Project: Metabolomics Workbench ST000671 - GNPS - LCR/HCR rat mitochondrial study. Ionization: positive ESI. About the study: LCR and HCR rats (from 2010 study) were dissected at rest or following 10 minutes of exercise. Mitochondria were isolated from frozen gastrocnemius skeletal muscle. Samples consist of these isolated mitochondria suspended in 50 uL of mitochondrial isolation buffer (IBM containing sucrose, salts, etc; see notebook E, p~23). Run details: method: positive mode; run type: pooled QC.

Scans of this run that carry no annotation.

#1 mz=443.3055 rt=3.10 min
309.2141 (63), 323.2278 (100), 339.0062 (3), 341.2299 (7), 383.2475 (19), 383.2598 (13), 383.2810 (13)

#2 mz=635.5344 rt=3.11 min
59.0666 (17), 329.2498 (25), 355.2094 (26), 355.2232 (100), 635.5424 (97)

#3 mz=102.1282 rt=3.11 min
60.0465 (37), 60.0828 (17), 74.0964 (2), 74.1043 (1), 102.1304 (100)

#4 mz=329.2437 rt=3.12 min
80.9743 (2), 98.9862 (91), 174.9895 (77), 176.9873 (36), 250.9982 (20), 252.9861 (32), 252.9990 (20), 329.2410 (100)

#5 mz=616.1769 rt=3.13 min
282.2493 (52), 420.3555 (26), 496.1818 (14), 557.1532 (59), 580.5052 (100)

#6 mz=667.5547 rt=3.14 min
309.2109 (92), 323.2257 (100), 365.2275 (3), 370.3511 (3), 383.2481 (23), 607.4960 (73), 665.3766 (8)

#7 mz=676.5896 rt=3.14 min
330.2398 (6), 332.3000 (2), 616.1412 (6), 616.1786 (91), 616.2040 (12), 616.4207 (21), 676.5845 (100)

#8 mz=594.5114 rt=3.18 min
441.3652 (6), 487.0714 (24), 541.4649 (26), 559.4723 (100), 559.5005 (20), 577.4736 (85), 577.4991 (33)

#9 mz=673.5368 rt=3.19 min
329.2422 (100), 367.2831 (25), 613.5119 (11)

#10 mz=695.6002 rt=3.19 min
329.2524 (3), 351.3091 (100), 355.2094 (3), 580.5328 (11), 635.4362 (6), 695.5937 (56)

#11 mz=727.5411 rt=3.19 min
309.2133 (13), 323.2256 (9), 383.2430 (4), 443.2746 (23), 607.4860 (13), 667.5164 (100)

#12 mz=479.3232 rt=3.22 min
59.0650 (7), 88.1077 (7), 88.1199 (2), 89.1164 (2), 479.3254 (100)
